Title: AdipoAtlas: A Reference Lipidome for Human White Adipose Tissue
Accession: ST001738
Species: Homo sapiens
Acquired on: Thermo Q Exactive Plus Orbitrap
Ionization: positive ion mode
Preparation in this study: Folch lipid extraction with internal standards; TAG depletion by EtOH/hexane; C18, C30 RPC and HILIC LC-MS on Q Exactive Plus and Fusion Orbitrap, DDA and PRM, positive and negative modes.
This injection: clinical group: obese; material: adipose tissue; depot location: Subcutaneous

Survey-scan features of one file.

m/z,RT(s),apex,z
219.135,196,8.2e5,-
609.401,196,7.4e5,2
300.290,196,7.0e5,-
222.055,196,6.6e5,-
724.528,196,6.2e5,-
673.341,196,6.1e5,-
235.013,196,6.0e5,-
218.140,196,5.8e5,-
169.145,196,5.3e5,-
245.151,196,4.6e5,-
156.113,196,4.6e5,-
180.125,196,1.2e6,-
323.182,196,7.5e5,1
368.720,196,6.7e5,-
194.104,196,4.8e5,-
212.074,199,2.8e6,-
176.983,201,5.5e5,-
158.093,201,1.1e6,-
242.284,201,8.2e5,1
405.196,201,6.3e5,-
251.176,201,5.4e5,-
160.087,201,4.8e5,-
165.114,202,3.2e6,1
475.326,202,2.1e6,-
167.129,202,1.9e6,-
175.098,202,1.5e6,1
202.109,202,1.3e6,-
167.093,202,1.2e6,-
206.140,202,1.1e6,-
194.140,202,1.1e6,-
152.082,202,1.0e6,-
169.109,202,9.7e5,-
741.388,202,9.7e5,-
657.367,202,8.6e5,-
231.135,202,8.2e5,-
155.129,202,8.2e5,-
188.093,202,8.1e5,-
216.125,202,6.9e5,-
150.103,202,6.6e5,-
191.129,202,6.5e5,-
200.093,202,6.4e5,-
166.098,202,6.0e5,-
173.082,202,5.6e5,1
166.109,202,5.5e5,-
155.093,202,5.4e5,-
183.124,202,4.8e5,-
204.125,203,1.2e6,-
179.129,203,1.1e6,-
152.118,203,1.1e6,-
233.151,203,6.7e5,-
208.156,203,5.2e5,-
220.119,203,4.8e5,-
457.277,206,5.5e5,1
183.062,206,2.1e6,-
167.093,206,1.3e6,-
206.175,206,1.1e6,-
452.322,206,8.7e5,-
183.088,206,6.3e5,-
258.146,206,4.5e5,-
377.233,208,3.5e6,2
211.013,208,3.2e6,-
165.051,208,2.9e6,1
158.973,208,2.1e6,1
183.062,208,2.0e6,1
202.994,208,2.0e6,1
736.433,208,1.7e6,1
341.255,208,1.3e6,1
201.072,208,9.2e5,-
203.996,208,9.1e5,-
162.969,208,8.4e5,-
161.968,208,8.0e5,-
368.720,208,7.0e5,2
201.997,208,6.8e5,1
170.129,208,5.2e5,-
205.994,208,4.9e5,-
184.145,208,4.7e5,-
177.055,208,4.6e5,-
279.160,208,4.5e5,-
175.098,209,1.1e6,-
217.120,209,9.2e5,-
164.093,209,8.0e5,-
208.119,209,5.7e5,-
517.412,209,5.4e5,1
741.388,209,1.6e6,1
222.055,209,8.0e5,-
757.362,209,6.4e5,-
243.136,209,5.4e5,-
335.223,211,2.0e6,2
326.710,211,9.4e5,-
177.077,212,5.8e5,-
652.412,214,2.7e6,1
186.996,214,1.8e6,-
268.999,214,7.4e5,-
155.093,214,5.0e5,-
475.326,214,2.9e6,1
657.367,214,1.6e6,1
673.341,214,9.0e5,-
222.055,214,7.1e5,-
165.051,215,2.8e6,-
228.232,215,1.3e6,1
175.985,215,3.1e6,-
176.023,215,1.1e6,-
193.986,215,9.4e5,-
217.050,215,7.1e5,-
388.394,217,9.7e5,1
173.082,217,4.5e5,-
475.326,218,3.3e6,-
298.347,218,2.9e6,1
453.344,218,2.1e6,1
631.414,218,1.1e6,2
653.929,218,6.7e5,-
219.175,218,6.5e5,1
202.975,218,5.2e5,-
449.222,219,1.1e6,1
356.389,219,8.2e5,1
164.921,219,7.9e5,-
180.895,219,5.2e5,-
696.438,219,1.2e6,1
653.427,220,1.1e6,1
177.981,221,1.2e6,-
776.560,221,2.7e6,1
774.543,221,2.2e6,1
778.576,221,1.8e6,1
780.591,221,9.5e5,1
367.208,221,8.5e5,-
235.013,221,8.5e5,-
427.240,221,7.4e5,-
390.733,221,6.3e5,-
785.414,222,1.3e6,-
772.525,222,1.2e6,1
780.459,222,1.1e6,-
746.510,222,6.8e5,-
223.064,222,5.5e5,-
199.039,224,2.0e6,-
300.290,225,1.5e6,1
475.326,225,9.3e5,-
701.393,225,6.9e5,-
175.098,226,1.1e6,-
204.125,226,1.1e6,-
180.124,226,1.0e6,-
221.170,226,1.0e6,2
231.135,226,7.6e5,-
191.129,226,5.1e5,-
229.120,226,4.7e5,-
727.535,227,4.4e5,-
211.012,228,2.5e6,-
357.236,228,2.4e6,2
399.748,228,1.4e6,-
762.473,228,4.7e5,1
738.543,228,2.0e6,1
653.427,228,1.2e6,2
230.248,228,9.9e5,-
792.554,228,7.3e5,1
390.733,228,5.5e5,-
722.512,229,2.7e6,1
766.538,229,2.4e6,1
746.509,229,2.2e6,1
696.437,229,2.1e6,1
298.347,229,1.7e6,1
780.459,229,1.5e6,-
701.393,229,1.5e6,-
340.358,229,1.3e6,1
785.414,229,1.1e6,-
449.222,229,1.1e6,-
790.537,229,8.6e5,1
764.522,229,6.8e5,1
772.525,229,6.7e5,1
222.055,229,5.6e5,-
794.570,229,5.4e5,-
631.916,229,4.6e5,-
348.722,229,8.3e5,-
164.093,229,6.7e5,-
160.087,229,4.6e5,-
199.039,232,2.7e6,-
161.082,233,2.5e6,-
192.124,233,2.3e6,-
179.093,233,2.1e6,1
167.129,233,2.0e6,-
165.077,233,2.0e6,1
175.098,233,1.5e6,-
194.140,233,1.3e6,1
202.109,233,1.3e6,-
179.129,233,1.2e6,-
206.140,233,1.1e6,1
155.129,233,1.0e6,-
188.093,233,9.1e5,-
217.120,233,8.2e5,-
156.077,233,8.2e5,-
233.151,233,6.4e5,-
169.145,233,6.2e5,-
208.156,233,5.9e5,-
183.124,233,5.9e5,-
200.093,233,5.8e5,-
177.077,233,5.4e5,-
173.082,233,5.0e5,-
154.134,233,4.7e5,-
272.258,233,2.9e6,1
730.576,233,2.5e6,1
696.438,233,2.2e6,1
780.459,233,1.6e6,-
